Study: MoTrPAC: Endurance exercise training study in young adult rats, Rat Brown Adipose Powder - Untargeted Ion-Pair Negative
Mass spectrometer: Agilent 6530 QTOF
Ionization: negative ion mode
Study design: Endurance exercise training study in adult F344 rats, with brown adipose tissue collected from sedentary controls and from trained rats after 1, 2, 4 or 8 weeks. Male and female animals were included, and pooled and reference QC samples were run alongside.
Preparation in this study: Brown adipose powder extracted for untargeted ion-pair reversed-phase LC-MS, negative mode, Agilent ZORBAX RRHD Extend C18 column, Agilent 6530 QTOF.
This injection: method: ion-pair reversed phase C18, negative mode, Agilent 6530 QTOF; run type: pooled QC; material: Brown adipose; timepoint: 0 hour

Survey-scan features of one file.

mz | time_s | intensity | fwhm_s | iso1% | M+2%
1095.052 | 844 | 2.1e3 | 14 | - | -
1155.049 | 844 | 2.1e3 | 11 | - | -
1144.059 | 844 | 1.9e3 | 10 | 113 | -
1138.061 | 844 | 1.9e3 | 7 | - | -
1063.046 | 844 | 1.8e3 | 15 | - | -
1047.032 | 846 | 2.5e3 | 8 | - | -
1074.039 | 846 | 1.8e3 | 6 | - | -
130.941 | 847 | 7.8e3 | 57 | - | -
1153.004 | 847 | 2.8e3 | 35 | - | -
1023.001 | 848 | 2.4e3 | 7 | - | -
1081.669 | 850 | 7.8e3 | 15 | - | -
1167.001 | 850 | 3.3e3 | 30 | - | -
1189.008 | 850 | 3.0e3 | 21 | - | -
1186.997 | 850 | 2.9e3 | 28 | - | -
1082.997 | 850 | 2.9e3 | 28 | - | -
1098.999 | 850 | 2.8e3 | 21 | - | -
1169.003 | 850 | 2.8e3 | 29 | - | -
1193.015 | 850 | 2.8e3 | 11 | - | -
1130.023 | 850 | 2.8e3 | 6 | - | -
280.146 | 850 | 2.7e3 | 20 | - | -
1183.009 | 850 | 2.7e3 | 17 | - | -
1046.993 | 850 | 2.7e3 | 14 | - | -
1096.996 | 850 | 2.7e3 | 30 | - | -
1085.006 | 850 | 2.6e3 | 11 | - | -
1070.993 | 850 | 2.6e3 | 27 | - | -
1010.995 | 850 | 2.6e3 | 14 | 77 | 88
1020.995 | 850 | 2.5e3 | 22 | - | -
1064.991 | 850 | 2.4e3 | 32 | - | -
977.998 | 850 | 2.3e3 | 13 | - | -
974.989 | 850 | 2.3e3 | 29 | - | -
999.007 | 850 | 2.2e3 | 9 | - | -
1044.991 | 850 | 2.2e3 | 18 | - | -
1037.987 | 851 | 4.8e3 | 33 | 66 | -
868.026 | 851 | 3.8e3 | 21 | - | -
1193.000 | 851 | 3.1e3 | 26 | - | -
1074.995 | 851 | 3.1e3 | 22 | - | -
1131.001 | 851 | 3.0e3 | 22 | - | -
1134.998 | 851 | 3.0e3 | 26 | 90 | -
1160.997 | 851 | 3.0e3 | 26 | - | -
1129.004 | 851 | 2.9e3 | 33 | - | -
1150.998 | 851 | 2.9e3 | 16 | - | -
1170.995 | 851 | 2.9e3 | 14 | - | -
1126.999 | 851 | 2.8e3 | 28 | - | -
1163.000 | 851 | 2.8e3 | 26 | - | -
1145.002 | 851 | 2.8e3 | 8 | - | -
1111.001 | 851 | 2.7e3 | 29 | - | -
1014.990 | 851 | 2.7e3 | 25 | 88 | -
1141.001 | 851 | 2.7e3 | 26 | - | -
1072.015 | 851 | 2.6e3 | 14 | - | -
1072.999 | 851 | 2.5e3 | 27 | 100 | -
1062.993 | 851 | 2.5e3 | 15 | - | -
573.288 | 851 | 2.3e3 | 29 | - | -
1154.025 | 851 | 2.3e3 | 9 | - | -
998.992 | 851 | 2.2e3 | 28 | - | -
512.281 | 851 | 2.0e3 | 18 | - | -
996.988 | 851 | 2.0e3 | 33 | - | -
1002.990 | 851 | 2.0e3 | 13 | - | -
1166.643 | 852 | 6.9e3 | 15 | - | -
316.908 | 852 | 5.2e3 | 33 | - | -
952.997 | 852 | 4.3e3 | 18 | 49 | 46
1016.254 | 852 | 3.6e3 | 6 | 55 | -
1124.994 | 852 | 3.1e3 | 27 | - | -
1181.005 | 852 | 3.0e3 | 21 | - | -
1113.000 | 852 | 2.9e3 | 25 | 102 | 91
1171.005 | 852 | 2.9e3 | 26 | - | -
1058.992 | 852 | 2.8e3 | 24 | 88 | 100
1090.994 | 852 | 2.8e3 | 24 | - | -
1068.995 | 852 | 2.8e3 | 32 | - | -
1086.995 | 852 | 2.5e3 | 25 | 100 | -
1066.998 | 852 | 2.5e3 | 29 | - | -
1118.014 | 852 | 2.3e3 | 11 | - | -
115.916 | 852 | 2.1e3 | 15 | - | -
938.988 | 852 | 2.0e3 | 24 | 91 | -
965.995 | 852 | 1.9e3 | 26 | - | -
970.011 | 852 | 1.9e3 | 12 | - | -
962.983 | 852 | 1.8e3 | 8 | - | -
486.855 | 853 | 9.6e3 | 28 | - | -
564.270 | 853 | 7.9e3 | 5 | 35 | -
1159.001 | 853 | 3.4e3 | 33 | - | -
553.276 | 853 | 3.3e3 | 5 | 55 | -
1082.007 | 853 | 2.9e3 | 36 | - | -
1092.998 | 853 | 2.9e3 | 24 | 89 | 106
1054.994 | 853 | 2.7e3 | 27 | - | -
1108.014 | 853 | 2.7e3 | 12 | - | -
586.252 | 853 | 2.6e3 | 5 | - | -
1032.006 | 853 | 2.6e3 | 34 | - | -
694.925 | 853 | 2.5e3 | 5 | - | -
1006.993 | 853 | 2.4e3 | 16 | - | -
1031.002 | 853 | 2.4e3 | 13 | - | -
1032.987 | 853 | 2.3e3 | 18 | - | -
927.995 | 853 | 2.3e3 | 31 | - | -
934.993 | 853 | 2.1e3 | 8 | - | -
978.990 | 853 | 2.0e3 | 20 | - | -
966.989 | 853 | 1.9e3 | 7 | - | -
283.124 | 854 | 3.7e3 | 6 | - | -
1102.995 | 854 | 2.9e3 | 20 | - | -
415.334 | 854 | 2.7e3 | 11 | - | -
1109.000 | 854 | 2.6e3 | 10 | - | -
1078.005 | 854 | 2.6e3 | 33 | 95 | -
1156.996 | 854 | 2.6e3 | 26 | - | -
